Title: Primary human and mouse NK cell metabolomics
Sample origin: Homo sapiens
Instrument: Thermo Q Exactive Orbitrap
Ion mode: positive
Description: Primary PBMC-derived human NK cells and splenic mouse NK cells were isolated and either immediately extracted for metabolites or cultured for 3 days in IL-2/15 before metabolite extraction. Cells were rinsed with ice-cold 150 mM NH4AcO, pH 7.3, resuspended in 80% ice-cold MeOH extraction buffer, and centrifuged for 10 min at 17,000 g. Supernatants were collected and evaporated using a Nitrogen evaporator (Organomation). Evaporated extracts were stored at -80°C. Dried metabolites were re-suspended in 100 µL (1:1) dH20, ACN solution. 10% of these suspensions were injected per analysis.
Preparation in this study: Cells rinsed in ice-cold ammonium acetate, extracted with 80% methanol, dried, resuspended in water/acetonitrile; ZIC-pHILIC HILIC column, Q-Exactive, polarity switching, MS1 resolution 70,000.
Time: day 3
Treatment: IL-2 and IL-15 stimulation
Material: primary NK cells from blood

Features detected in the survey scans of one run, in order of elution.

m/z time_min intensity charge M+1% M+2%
446.071 3.59 7.5e3 - - -
341.360 3.59 6.7e3 - - -
234.096 3.59 5.6e3 - - -
103.054 3.65 9.2e4 - - -
144.065 3.65 6.1e4 - - -
141.113 3.65 5.6e4 - - -
203.091 3.65 1.3e4 - - -
283.274 3.65 1.3e4 - - -
275.123 3.65 9.4e3 - - -
173.092 3.65 8.3e3 - - -
148.060 3.70 7.7e4 - - -
184.097 3.70 3.9e4 - - -
201.087 3.70 2.6e4 - - -
180.087 3.70 1.7e4 - - -
365.181 3.70 1.3e4 - - -
219.076 3.70 1.1e4 - - -
255.206 3.70 8.9e3 - - -
401.247 3.70 8.8e3 - - -
173.136 3.70 8.7e3 - - -
198.079 3.70 7.1e3 - - -
153.066 3.70 6.6e3 - - -
248.112 3.70 6.4e3 - - -
126.022 3.76 1.6e4 - - -
324.091 3.76 1.4e4 - - -
137.070 3.76 1.3e4 - - -
325.153 3.76 1.2e4 - - -
114.070 3.76 1.1e4 - - -
258.073 3.76 9.5e3 - - -
145.061 3.76 9.3e3 - - -
115.087 3.81 6.6e4 - - -
157.097 3.81 5.0e4 - - -
166.072 3.81 3.5e4 - - -
90.055 3.81 3.3e4 - - -
305.124 3.81 2.9e4 - - -
200.237 3.81 2.5e4 - - -
115.063 3.81 2.5e4 - - -
453.187 3.81 1.2e4 - - -
168.032 3.81 9.3e3 - - -
156.065 3.81 8.6e3 - - -
175.107 3.81 8.1e3 - - -
